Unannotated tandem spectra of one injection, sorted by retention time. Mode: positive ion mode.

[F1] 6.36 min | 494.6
129.1|2
159.0|2
227.0|3
242.3|8
243.3|2
268.3|2
270.3|1
271.3|2
271.9|2
288.9|2
289.7|2
302.3|2
357.2|2
358.9|2
362.9|1
381.3|2
383.2|2
424.9|2
430.9|2
453.8|1
457.1|1
462.7|2
471.4|3
471.9|2
492.3|2
492.6|1
494.2|3
494.2|2
494.3|2
494.3|2
494.4|2
494.6|100

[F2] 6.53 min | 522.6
184.8|5
184.9|4
223.5|5
226.9|5
270.3|5
284.3|5
308.9|5
321.2|5
329.9|5
349.9|7
360.9|5
369.2|5
387.0|5
424.2|5
456.8|5
479.3|9
481.4|5
518.8|5
520.5|5
520.6|15
522.6|100

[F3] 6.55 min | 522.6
207.9|8
226.9|8
252.9|15
258.7|7
269.0|6
270.3|6
320.9|12
334.6|7
388.9|11
439.2|6
455.0|6
456.2|8
489.8|9
490.8|7
498.5|6
503.3|6
520.6|8
522.3|4
522.6|100
522.7|8

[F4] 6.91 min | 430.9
159.0|21
220.9|8
226.3|5
227.0|100
227.1|8
228.0|13
229.0|7
252.9|7
294.9|5
318.9|8
320.9|10
348.9|7
362.9|8
382.8|11
428.2|8
428.3|9
429.2|8
429.3|9
430.9|7
431.1|14
431.2|7
431.3|5

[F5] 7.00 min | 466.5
159.0|3
161.1|4
185.9|4
203.2|4
227.0|11
243.3|3
252.9|3
253.9|3
266.0|4
287.0|3
352.1|5
361.4|3
387.8|3
427.4|3
466.3|4
466.5|100
466.7|3
466.9|5

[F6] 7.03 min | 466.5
159.0|3
189.1|4
210.1|4
214.3|5
220.1|4
226.9|13
227.9|4
242.3|7
243.3|6
250.5|4
293.1|4
325.9|4
352.9|4
357.1|4
362.9|4
399.3|5
423.3|4
430.9|3
464.4|4
466.5|100

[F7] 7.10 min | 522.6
135.0|3
138.4|5
141.2|3
182.9|4
184.9|5
203.9|7
220.9|4
226.9|4
242.3|4
252.9|4
270.3|3
271.3|4
317.9|4
320.9|4
378.2|4
388.8|7
391.0|4
455.4|4
519.3|4
519.5|4
520.5|5
520.6|15
520.8|4
522.6|100

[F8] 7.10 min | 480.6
159.0|5
194.1|6
206.8|7
226.2|8
231.9|6
256.3|4
308.5|5
436.9|9
437.1|6
478.3|6
478.4|5
478.5|5
480.4|5
480.5|100
480.7|4

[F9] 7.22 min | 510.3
141.0|9
155.1|8
159.0|9
184.9|9
227.0|7
242.9|9
257.7|11
267.8|8
270.3|8
288.9|8
296.3|9
306.9|9
308.9|9
318.8|8
371.2|10
398.8|8
446.9|9
463.0|8
465.5|5
466.5|11
469.2|9
471.1|7
474.3|8
492.5|6
499.8|9
507.6|7
508.1|8
508.6|100
510.3|74
510.5|8
510.6|26
510.7|11

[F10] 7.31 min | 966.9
109.1|3
184.9|4
192.5|3
216.9|4
227.0|10
228.0|3
294.9|8
352.9|4
362.9|6
429.3|3
456.8|3
472.9|4
473.3|4
492.6|3
493.6|9
494.1|3
494.6|100
495.0|3
495.3|46
495.4|4
495.6|38
496.3|8
496.4|4
496.6|10
497.3|3
497.6|4
559.6|3
603.1|3
696.8|4
702.9|3
829.7|4
861.8|4
902.3|4
922.7|4
931.4|3
966.9|8

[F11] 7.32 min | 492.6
156.1|35
242.1|27
242.3|66
243.3|23
244.3|24
247.8|34
249.1|27
270.3|100
271.3|23
277.2|24
305.1|22
306.1|21
311.8|26
328.9|22
361.2|22
362.3|22
366.9|28
374.6|26
381.3|30
413.3|22
415.3|22
417.3|27
418.2|28
434.1|25
471.8|23
473.1|24
473.3|65
474.2|26
474.3|17
478.5|23
489.8|29
490.5|19
492.3|39
492.4|32
492.5|56

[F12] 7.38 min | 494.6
156.1|1
159.0|1
224.9|1
227.0|3
233.9|1
242.3|2
243.3|1
268.3|1
270.3|1
271.3|1
277.2|1
289.9|1
353.0|1
362.9|1
382.3|1
383.2|1
393.3|1
425.3|1
453.8|1
455.1|1
482.3|1
485.9|1
491.7|1
492.3|1
492.6|2
492.9|1
494.2|1
494.3|1
494.4|1
494.6|100

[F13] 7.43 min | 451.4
175.3|5
200.9|4
226.9|3
227.0|4
274.0|6
320.0|3
362.9|4
381.3|9
382.3|3
385.0|4
413.3|11
449.3|3
451.4|100

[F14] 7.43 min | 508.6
159.0|5
208.1|6
224.1|7
227.0|11
270.3|9
271.3|6
280.9|6
303.9|12
306.9|7
371.2|5
374.9|8
376.9|9
381.3|6
395.2|6
414.8|8
442.9|6
463.8|10
465.3|8
492.5|6
503.6|5
506.6|12
508.5|13
508.6|100
508.7|7

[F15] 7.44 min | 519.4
159.0|15
186.9|16
200.9|16
226.9|15
244.8|13
251.2|20
263.6|15
270.3|38
317.9|13
332.1|13
345.4|14
361.2|14
403.4|14
430.9|18
451.4|100
452.4|57
453.4|12
455.1|13
481.3|14
515.4|14
516.4|13
516.5|13
516.5|12
517.5|13
519.3|13
519.4|9
519.6|22

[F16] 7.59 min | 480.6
72.9|4
114.1|4
231.4|5
242.3|5
256.3|5
257.3|5
276.9|4
312.3|4
342.8|4
379.2|5
413.3|5
436.5|5
445.3|4
478.4|4
478.5|3
480.5|4
480.5|100

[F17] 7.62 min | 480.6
193.1|5
230.9|5
231.9|4
235.4|4
242.3|5
270.3|6
283.3|5
413.3|4
414.3|5
480.3|3
480.5|100

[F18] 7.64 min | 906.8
159.0|14
203.3|10
203.9|11
226.9|100
228.0|14
235.1|8
348.1|10
362.9|26
381.3|9
385.2|7
430.9|7
437.2|6
456.3|7
467.5|7
498.9|11
521.4|9
566.9|8
573.1|10
587.2|8
634.9|11
680.8|10
681.8|10
702.9|15
704.9|10
770.8|19
777.2|11
787.0|8
838.8|10
841.6|9
863.1|8

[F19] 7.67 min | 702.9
45.8|8
91.0|10
159.0|47
174.9|8
227.0|100
228.0|8
229.0|5
294.9|9
301.2|12
362.9|29
363.9|10
429.9|7
430.9|53
431.9|8
432.9|6
492.7|9
494.6|6
495.6|7
498.9|11
524.8|7
541.8|10
566.9|34
570.9|8
580.3|9
622.5|8
622.8|7
654.1|7
657.4|8
702.8|7

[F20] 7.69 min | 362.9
56.4|5
63.8|8
91.0|7
128.0|6
140.5|6
149.2|5
159.0|50
161.0|7
227.0|100
228.0|12
229.0|7
260.2|6
280.9|7
286.3|6
319.9|6
360.3|5
360.3|13
361.2|7
361.2|8
361.2|5
361.3|5
363.2|6
363.2|6

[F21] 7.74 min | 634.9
100.1|7
129.4|9
139.9|8
146.1|8
159.0|38
227.0|69
228.0|7
294.9|8
361.5|7
362.9|69
363.9|14
430.9|100
431.9|7
432.9|5
494.6|7
498.9|26
506.6|8
566.9|7
569.4|19
570.3|7
601.5|7
612.4|7
634.5|7
634.7|7
634.9|7
634.9|7

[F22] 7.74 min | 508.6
162.9|6
184.9|6
226.9|12
227.9|6
243.9|7
257.3|7
260.9|6
263.0|6
268.3|7
270.3|6
272.0|7
288.9|7
289.4|9
306.9|9
311.9|7
316.8|8
318.8|7
363.8|7
371.0|7
373.9|11
381.3|7
441.3|7
475.3|7
492.6|7
505.3|6
505.5|7
506.6|6
508.3|9
508.6|100

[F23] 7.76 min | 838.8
58.9|6
159.0|23
216.9|7
226.9|100
228.0|7
291.2|6
294.9|13
295.9|6
310.9|6
362.9|16
363.9|7
381.3|6
383.3|7
402.2|7
430.9|33
442.7|10
457.4|6
467.3|7
498.9|12
499.8|8
537.8|6
566.9|30
568.0|6
634.9|28
635.0|8
687.8|6
702.9|21
703.9|11
721.8|6
724.3|6
767.5|9
770.9|12
771.9|8
835.2|6
836.0|7
838.8|15

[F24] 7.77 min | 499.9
91.0|7
91.0|7
128.1|8
159.0|31
162.9|5
184.9|9
226.8|6
227.0|100
228.0|5
235.1|5
252.9|6
254.1|7
261.1|7
285.0|7
294.9|12
295.0|6
298.2|6
320.9|7
362.9|32
388.9|4
397.0|7
398.2|5
406.9|6
430.9|7
466.8|6
468.3|6
491.6|7
496.3|7
496.4|7
496.6|16
497.4|5
497.6|9

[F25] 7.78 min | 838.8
91.0|7
159.0|15
227.0|100
228.0|13
228.0|9
230.9|7
242.9|9
252.9|10
258.2|8
294.9|13
301.2|7
352.9|7
362.8|7
362.9|25
366.9|7
430.9|52
431.3|7
432.9|6
491.1|7
498.9|15
500.0|10
566.9|27
567.9|10
634.9|14
702.9|38
703.9|10
704.9|9
705.7|7
738.8|8
770.8|15
771.9|13
775.0|8
782.3|7
835.6|9
838.6|7
838.8|23

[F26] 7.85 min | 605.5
97.1|3
105.1|2
116.8|2
133.1|2
149.1|2
184.9|2
196.9|2
226.9|3
231.2|2
265.1|2
301.2|26
302.2|5
305.2|3
327.2|100
328.2|23
334.7|2
336.9|3
338.4|3
358.1|2
395.1|2
466.5|2
467.2|2
540.8|2
603.4|6
605.5|73

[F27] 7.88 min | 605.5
107.1|2
108.0|2
135.1|3
159.0|2
227.0|2
301.2|28
302.2|3
303.2|3
327.2|100
328.2|22
329.2|5
603.4|2
605.5|59

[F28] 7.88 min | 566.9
91.0|10
133.5|7
159.0|16
164.9|7
173.1|9
183.1|9
226.9|49
231.0|8
252.9|10
273.1|8
293.0|9
294.9|20
295.9|5
296.3|8
301.2|9
352.8|8
362.9|100
363.9|18
430.9|72
431.9|11
435.3|9
437.2|8
452.8|9
525.4|11
528.4|8
532.8|11
533.2|11
566.6|11

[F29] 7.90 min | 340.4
279.1|13
321.3|13
340.4|100

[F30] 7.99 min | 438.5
73.7|3
107.0|4
150.0|3
211.1|3
257.1|2
264.9|3
273.0|3
301.2|3
321.9|2
371.2|3
436.4|4
436.5|2
438.3|3
438.3|3
438.5|100

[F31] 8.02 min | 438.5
135.1|4
159.0|2
214.3|2
215.0|2
232.9|2
242.3|3
252.9|3
300.1|3
301.2|2
302.2|2
321.9|2
322.9|2
329.2|3
337.2|3
340.4|3
371.2|6
372.2|3
399.0|2
400.2|2
431.4|2
432.3|4
436.4|2
438.3|2
438.4|3
438.5|100
438.6|5
438.8|2

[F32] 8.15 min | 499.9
64.0|5
91.0|4
159.0|22
160.0|4
184.9|8
202.9|5
227.0|100
227.0|5
228.0|5
235.1|4
242.3|5
252.9|4
268.3|6
294.9|4
299.4|5
320.9|5
362.9|19
364.9|4
388.8|5
397.2|5
430.9|3
445.2|4
468.3|7
496.6|16
497.3|5
497.3|8
497.6|4
497.8|5

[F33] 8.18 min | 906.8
159.0|7
175.1|8
201.0|7
226.9|100
228.0|8
229.0|7
257.0|7
272.9|8
294.9|14
362.9|8
362.9|23
430.9|19
452.5|8
481.5|9
492.5|7
494.5|8
494.6|12
498.9|7
566.9|11
567.9|12
634.9|29
636.9|10
642.0|11
697.9|9
702.9|23
703.9|11
742.4|7
770.9|24
771.8|14
838.8|13
838.8|7
852.6|8
852.8|7
862.3|8
899.0|7
903.6|7

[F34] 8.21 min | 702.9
91.0|20
95.5|10
111.3|10
159.0|19
167.8|10
226.9|100
227.0|11
270.1|8
294.9|8
311.9|11
336.9|9
346.8|10
352.8|9
352.9|10
362.9|29
363.9|10
429.7|11
430.9|95
431.9|19
432.9|7
494.6|7
498.9|36
499.9|14
556.8|6
566.9|27
567.9|7
570.9|9
634.9|12
681.4|8
699.4|10
702.9|9

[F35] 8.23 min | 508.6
184.9|4
185.9|3
206.2|4
222.5|4
227.0|8
240.9|4
254.2|4
254.3|4
256.3|5
257.3|4
273.1|3
276.8|4
278.1|4
307.0|4
309.2|3
372.8|4
422.2|4
432.5|4
440.2|5
441.3|5
449.8|4
465.3|3
466.5|3
476.3|5
485.8|3
491.5|3
492.5|3
506.6|7
508.5|4
508.6|100
508.6|3

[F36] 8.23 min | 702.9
60.9|9
159.0|16
226.9|100
227.9|7
230.9|8
253.9|8
279.2|9
294.9|11
306.2|8
329.2|9
362.9|33
363.0|8
363.2|7
364.9|9
369.0|7
430.9|89
431.9|15
432.0|9
432.9|5
434.7|7
458.3|9
496.2|9
498.9|18
557.4|7
566.9|29
567.9|11
570.4|8
570.9|8
573.8|9
624.8|8
634.9|16
639.0|9
672.4|9
702.6|9
702.9|8
702.9|8

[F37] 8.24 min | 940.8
52.0|8
159.0|9
227.0|100
228.0|13
295.0|9
336.9|12
362.9|20
378.9|10
395.9|9
424.8|8
424.9|12
430.9|21
494.6|6
500.9|8
566.9|14
585.0|9
603.1|9
629.0|9
634.9|20
698.7|9
702.9|10
770.8|20
805.9|11
809.8|9
828.8|10
858.2|10
859.8|10
874.2|8
882.3|8
937.8|6

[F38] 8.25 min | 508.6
159.0|6
174.9|4
184.9|3
227.0|7
242.3|2
256.3|2
257.3|4
270.3|3
271.3|3
298.9|3
302.2|3
341.1|3
371.2|3
441.3|7
442.3|2
483.3|3
501.0|3
505.3|4
505.5|2
506.5|3
506.6|3
506.7|3
508.3|3
508.5|3
508.6|100
508.7|3

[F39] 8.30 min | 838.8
85.4|8
108.0|11
159.0|25
163.0|8
226.9|100
228.0|17
229.0|8
247.1|8
258.3|11
294.9|16
352.9|8
362.9|39
363.9|8
366.9|8
369.2|8
430.9|35
432.3|9
486.8|8
494.6|12
498.9|11
540.9|10
545.5|11
566.9|50
568.9|8
584.0|9
634.9|15
639.9|10
670.5|8
702.9|41
733.8|9
770.9|13
772.8|9
791.8|9
819.6|8
835.6|9
836.6|12

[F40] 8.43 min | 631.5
157.0|7
159.0|48
200.0|8
221.1|9
225.0|8
226.6|7
226.9|100
228.0|7
270.3|8
299.2|8
313.2|7
325.2|7
327.2|12
328.2|7
329.2|7
330.2|7
352.9|9
362.9|51
363.1|8
428.9|7
430.9|79
460.7|8
466.6|12
498.9|12
499.9|8
566.9|5
583.9|7
587.5|10
593.4|9
628.4|8
628.9|7
629.3|8
629.4|7
629.5|8
631.5|37
631.7|7

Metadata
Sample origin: Cyanobacteria
MS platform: maXis
Preparation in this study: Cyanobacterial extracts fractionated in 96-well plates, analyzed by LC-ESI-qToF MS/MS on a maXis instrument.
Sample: method: LC-ESI-qToF MS/MS, maXis
Data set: Cyanobacteria
